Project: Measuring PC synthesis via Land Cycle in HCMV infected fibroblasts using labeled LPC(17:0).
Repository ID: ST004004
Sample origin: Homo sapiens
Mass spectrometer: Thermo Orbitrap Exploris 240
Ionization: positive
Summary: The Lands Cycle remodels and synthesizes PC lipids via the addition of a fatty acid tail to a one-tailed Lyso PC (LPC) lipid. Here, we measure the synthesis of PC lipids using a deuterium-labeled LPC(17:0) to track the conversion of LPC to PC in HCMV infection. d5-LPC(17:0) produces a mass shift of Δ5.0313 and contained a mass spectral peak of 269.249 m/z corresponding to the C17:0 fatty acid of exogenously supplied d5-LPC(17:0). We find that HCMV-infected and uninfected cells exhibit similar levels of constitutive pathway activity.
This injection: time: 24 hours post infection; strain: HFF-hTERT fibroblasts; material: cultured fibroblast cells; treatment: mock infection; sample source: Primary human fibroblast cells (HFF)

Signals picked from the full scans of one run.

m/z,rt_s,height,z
479.0500,100,6.4e4,-
356.2796,101,3.1e5,1
367.1322,101,3.0e5,1
364.9843,101,1.2e5,-
218.1387,101,9.1e4,-
253.0170,101,8.2e4,-
353.1572,101,7.6e4,-
277.0683,101,7.0e4,-
465.0358,101,6.5e4,-
237.0757,101,6.3e4,-
215.0402,101,6.1e4,-
273.1672,101,4.3e5,1
215.1253,101,2.6e5,-
331.2092,101,1.6e5,-
359.0259,101,9.9e4,-
257.1360,101,9.8e4,-
370.2952,101,9.1e4,-
447.1286,101,8.0e4,-
456.9772,101,6.2e4,-
223.0940,101,5.9e4,-
281.0482,102,2.0e5,-
252.1569,102,1.1e5,-
235.0941,102,8.3e4,-
318.9423,103,1.7e5,-
363.1779,104,3.1e5,1
243.1202,104,1.1e5,-
373.0414,104,9.8e4,-
389.1742,104,8.4e4,-
229.1409,104,7.3e4,-
425.0420,104,6.9e4,-
271.0788,104,6.7e4,-
213.1097,104,6.1e4,-
245.0507,104,3.7e5,-
332.9580,104,2.0e5,1
233.0784,104,1.9e5,-
396.9199,104,8.9e4,-
240.1570,104,6.0e4,-
341.1957,104,5.6e4,-
231.0351,105,7.9e5,1
431.0949,105,2.4e5,1
241.1046,105,1.9e5,-
350.9686,105,1.7e5,1
225.1096,105,1.5e5,-
336.9529,105,1.5e5,-
309.2272,105,1.4e5,-
203.0038,105,1.4e5,-
227.1253,105,8.7e4,-
227.0402,105,8.5e4,-
386.2903,105,7.3e4,-
411.0261,105,6.8e4,-
292.0014,105,5.6e4,-
269.1361,105,5.6e4,-
217.0194,106,4.0e5,-
213.0245,106,2.8e5,-
291.0018,106,2.8e5,-
410.9354,106,1.1e5,-
389.2509,106,1.0e5,-
485.0085,106,5.8e4,-
266.1726,106,6.1e5,1
305.0175,106,3.4e5,-
201.0245,106,9.9e4,-
207.1017,106,6.5e4,-
226.1802,107,4.4e5,1
286.9582,107,1.3e5,-
295.0640,107,1.3e5,-
309.0796,107,9.5e4,-
424.9511,107,9.4e4,-
255.1202,107,8.9e4,-
281.1746,107,8.2e4,-
596.2004,107,7.8e4,1
306.0168,107,6.4e4,-
217.1073,108,1.3e5,-
346.9737,108,1.5e5,-
447.2927,109,2.3e5,1
219.1016,109,7.0e4,-
401.0727,109,6.5e4,-
320.0327,109,6.2e4,-
488.1102,109,5.7e4,-
425.3109,109,2.4e5,-
411.2377,109,2.3e5,-
387.0570,109,1.2e5,-
232.0345,109,8.7e4,-
415.0883,109,6.7e4,-
493.0655,109,5.9e4,-
333.0488,110,3.2e5,-
377.1571,110,9.0e4,-
418.2327,110,8.6e4,-
233.0319,110,7.2e4,-
438.9666,110,7.0e4,-
218.0190,110,5.7e4,-
319.0331,111,4.1e5,-
477.2263,111,2.4e5,1
261.1097,111,2.1e5,1
467.2248,111,6.4e4,-
253.1412,111,5.9e4,-
429.2482,111,3.3e5,-
384.2956,111,2.0e5,1
339.1802,111,1.4e5,-
379.0000,111,9.5e4,-
505.3346,111,7.5e4,-
239.1254,111,6.2e4,-
367.2691,112,1.8e5,-
283.1171,112,6.8e4,-
282.2041,113,6.3e4,-
435.2353,113,6.7e5,1
461.2314,113,1.9e5,1
473.1441,113,1.7e5,-
433.2195,113,1.0e5,-
343.1154,113,8.3e4,-
426.3145,113,6.4e4,-
544.4054,113,5.9e4,-
223.1304,114,7.2e4,-
407.0314,114,6.2e4,-
470.9928,114,6.1e4,-
451.0999,114,7.3e5,1
284.9611,114,1.2e5,-
444.3432,114,9.6e4,-
495.1261,114,9.4e4,-
430.2518,114,9.2e4,-
476.2302,114,8.5e4,-
345.2036,114,6.3e4,-
524.9969,114,6.1e4,-
349.1233,115,4.2e5,-
483.3527,115,2.1e5,1
293.0921,115,8.6e4,-
329.1467,115,8.2e4,-
437.2145,115,6.0e4,-
441.2248,116,1.1e5,-
393.0157,116,9.7e4,-
407.0825,116,8.3e4,-
387.1803,116,8.1e4,-
243.0759,116,7.3e4,-
241.1410,116,5.8e4,-
255.1587,117,6.5e4,-
350.2174,118,6.9e4,-
412.2412,118,6.9e4,-
350.1268,118,7.7e4,-
289.1022,118,6.6e4,-
274.2740,119,2.3e5,-
407.0729,119,5.8e4,-
449.2147,119,5.8e4,-
333.1673,120,1.8e5,1
317.1723,121,1.1e5,-
209.1173,121,1.1e5,-
631.2934,121,6.5e4,-
309.1313,121,2.1e5,-
260.1726,121,1.3e5,-
221.1172,121,8.7e4,-
472.2711,121,7.4e4,-
251.1640,121,7.0e4,-
312.1887,121,6.6e4,-
251.0002,121,6.4e4,-
347.0645,122,3.2e5,-
270.3155,122,3.1e5,-
491.2613,122,8.6e4,-
530.2380,122,7.5e4,-
446.1445,123,6.4e5,1
406.2801,123,1.6e5,-
259.1539,123,1.2e5,-
262.0737,123,7.3e4,-
239.1640,123,5.8e4,-
209.1535,123,5.6e4,-
259.1692,123,6.5e5,-
277.1433,123,1.3e5,-
446.2748,123,1.0e5,-
490.1707,123,8.3e4,-
403.1218,123,6.2e4,-
559.4245,124,6.2e5,-
311.1853,124,4.0e5,-
327.0081,124,1.8e5,-
263.0815,124,1.7e5,-
458.2917,124,1.2e5,-
293.1745,124,9.4e4,-
309.2055,124,8.8e4,-
356.0693,124,7.8e4,-
286.1366,125,5.4e5,-
395.2429,125,2.6e5,-
329.0052,125,2.3e5,-
305.1595,125,2.0e5,-
205.1224,125,1.1e5,-
237.1120,125,9.4e4,-
461.2104,125,7.8e5,-
460.2143,125,2.3e5,-
477.1990,125,2.0e5,-
417.2248,125,1.9e5,-
485.2917,125,1.8e5,-
723.3929,125,1.4e5,-
331.0022,125,1.1e5,-
418.2588,125,1.1e5,-
375.0958,125,1.0e5,-
602.4473,125,8.6e4,-
265.1798,125,7.1e4,-
489.2432,126,5.6e5,1
430.1213,126,3.6e5,1
483.2918,126,3.2e5,-
369.1521,126,1.6e5,-
560.4269,126,1.5e5,-
505.2177,126,1.3e5,-
463.2473,126,1.2e5,-
503.2592,126,8.4e4,-
311.1296,126,3.3e5,-
488.2471,126,3.0e5,-
459.2522,126,1.7e5,-
219.1747,126,1.6e5,-
815.4911,126,1.6e5,1
541.3943,126,1.5e5,-
532.2545,126,9.1e4,-
478.3161,126,6.8e4,-
484.2878,127,5.7e5,-
442.2878,127,2.6e5,-
454.2969,127,2.0e5,-
436.2178,127,2.0e5,-
525.3787,127,1.6e5,-
237.1849,127,8.1e4,-
496.3632,128,1.3e5,-
429.0892,128,9.7e4,-
287.1387,128,7.4e4,-
324.1886,128,4.5e5,1
528.2957,128,6.4e4,-
379.2479,129,3.2e5,-
437.2126,129,6.2e4,-
385.0919,130,7.8e5,-
435.2144,130,7.1e5,-
484.3634,130,1.9e5,-
456.3319,130,1.6e5,-
660.4894,130,7.8e4,-
498.3039,130,7.4e4,-
524.3749,130,5.3e5,-
499.3822,130,3.7e5,-
618.4688,130,1.0e5,-
361.0801,130,1.0e5,-
269.1282,130,1.0e5,-
251.2006,130,6.8e4,-
415.2118,130,6.2e4,-
281.1745,130,6.0e4,-
523.3788,131,1.4e5,-
331.1129,131,8.6e4,-
533.2510,131,7.7e4,-
380.2513,131,8.7e4,-
278.8932,131,7.9e4,-
462.2140,132,2.1e5,-
206.1306,132,6.8e4,-
470.3475,132,5.9e4,-
463.2086,132,5.6e4,-
402.1184,133,5.6e5,1
386.0952,133,1.9e5,-
399.2647,133,1.1e5,-
906.2588,133,6.3e4,-
407.0736,134,3.4e5,1
479.1956,134,5.9e4,-
835.2389,134,5.6e4,-
504.2205,134,5.6e4,-
310.1334,135,1.1e5,-
304.2999,136,5.7e5,1
482.3283,136,1.4e5,-
638.1868,136,1.4e5,-
343.2955,136,1.3e5,-
485.3665,136,8.1e4,-
599.4361,136,6.1e4,-
413.2536,136,6.0e4,-
613.1819,136,9.3e4,-
643.1422,136,5.8e4,-
788.4791,136,5.6e4,-
331.0022,137,8.2e4,-
529.1405,138,6.6e4,-
225.0910,138,8.6e4,-
329.2299,139,8.0e4,-
291.0017,139,5.8e4,-
621.1597,140,6.2e4,-
240.2321,140,6.1e4,-
208.2060,140,1.6e5,-
498.3037,140,6.0e4,-
639.1897,140,5.6e4,-
253.1797,141,6.2e4,-
221.1900,142,8.7e4,-
674.5050,143,7.0e5,-
367.2379,143,2.4e5,-
252.1230,143,1.5e5,-
343.1315,143,9.0e4,-
324.2745,143,6.4e4,-
209.1536,144,6.0e4,-
676.5112,145,6.1e4,-
223.0637,146,1.3e5,-
368.2416,146,8.3e4,-
600.1193,147,1.5e5,1
230.2478,148,6.1e4,-
599.1159,148,4.4e5,-
657.0747,148,8.6e4,1
577.1340,150,4.9e5,1
244.2060,150,5.9e4,-
675.5084,151,2.4e5,-
596.1666,151,1.7e5,-
234.1619,152,1.2e5,-
265.1799,153,1.4e5,-
733.5503,153,1.2e5,-
327.0781,157,1.9e5,-
732.5470,157,2.7e5,-
293.1747,157,1.8e5,-
299.3502,157,9.6e4,-
484.2553,157,8.5e4,-
310.2013,157,5.7e4,-
277.1798,158,1.1e5,-
211.1692,158,7.2e4,-
221.1172,159,8.4e4,1
298.3468,160,4.7e5,-
299.1618,162,7.1e4,-
211.1117,162,5.8e4,-
390.1702,170,1.1e5,-
335.1652,177,6.1e4,-
357.1472,177,2.0e5,-
237.1849,178,1.8e5,1
790.5890,178,8.7e4,-
251.2006,178,7.3e4,-
280.2635,178,6.1e4,-
200.2009,184,5.9e5,-
333.3346,184,1.5e5,-
335.1255,184,8.6e4,-
201.2042,186,1.2e5,-
251.1431,187,7.8e4,1
332.3313,189,6.0e5,-
414.2641,189,1.3e5,-
267.1719,189,9.0e4,-
313.1435,189,1.3e5,1
367.1669,189,6.4e4,-
361.2222,192,4.8e5,1
345.1850,192,4.4e5,1
383.2042,192,4.2e5,1
752.5160,192,7.2e4,-
205.0859,192,5.7e4,-
259.1540,193,1.3e5,1
664.4633,193,9.9e4,1
708.4898,193,8.7e4,-
279.1591,193,8.5e4,-
301.1411,194,1.4e5,-
380.2796,198,8.8e4,-
279.2319,198,8.8e4,-
462.3426,198,7.7e4,-
399.2508,198,2.4e5,1
620.4370,200,1.1e5,1
576.4108,200,9.1e4,1
417.3364,203,1.1e5,-
500.2773,204,6.8e4,-
300.2897,205,6.7e4,-
532.3845,206,7.5e4,-
282.2791,209,9.7e4,-
468.3084,210,9.6e4,-
371.1628,211,2.0e5,-
291.2530,211,6.9e4,-
349.1809,215,6.6e4,-
400.3059,215,7.7e4,1
356.2796,220,1.1e5,-
330.3367,233,7.7e4,-
329.2112,237,6.8e4,-
791.1586,238,6.1e4,-
495.3277,239,8.8e4,-
786.2032,240,1.3e5,1
326.3782,240,2.6e5,1
403.2328,240,2.3e5,1
425.2147,240,1.9e5,1
504.3532,240,8.9e4,-
329.1596,240,7.6e4,-
494.3242,241,3.1e5,-
280.2635,241,7.0e4,-
623.3556,246,7.8e4,-
618.4002,247,1.9e5,1
302.3054,249,1.8e5,1
590.4264,250,6.6e4,-
372.3473,251,1.2e5,-
544.3398,253,4.0e5,1
522.3190,253,1.7e5,1
978.2451,253,1.0e5,-
482.3242,253,9.9e4,1
546.3998,253,7.2e4,-
402.3578,254,1.4e5,-
634.4525,254,6.2e4,1
548.2749,254,3.0e5,-
546.2567,254,2.1e5,1
362.2773,254,8.6e4,-
363.1966,254,7.8e4,1
385.2739,255,2.3e5,1
385.1785,255,2.1e5,1
570.2566,255,1.3e5,-
608.2275,255,6.3e4,1
581.3085,256,6.2e4,-
568.3399,256,9.8e4,-
524.2747,257,4.5e5,1
361.2738,257,3.1e5,-
503.2963,257,3.0e5,-
549.2782,257,9.7e4,-
412.3423,257,1.2e5,1
514.3748,258,7.9e4,-
732.5470,259,6.9e4,1
983.2004,259,6.1e4,-
520.3399,259,1.3e5,-
466.2928,260,1.9e5,-
512.2753,260,7.5e4,-
597.3380,260,6.3e4,-
412.1520,260,5.8e4,-
509.3432,261,1.8e5,1
510.2564,261,6.2e4,-
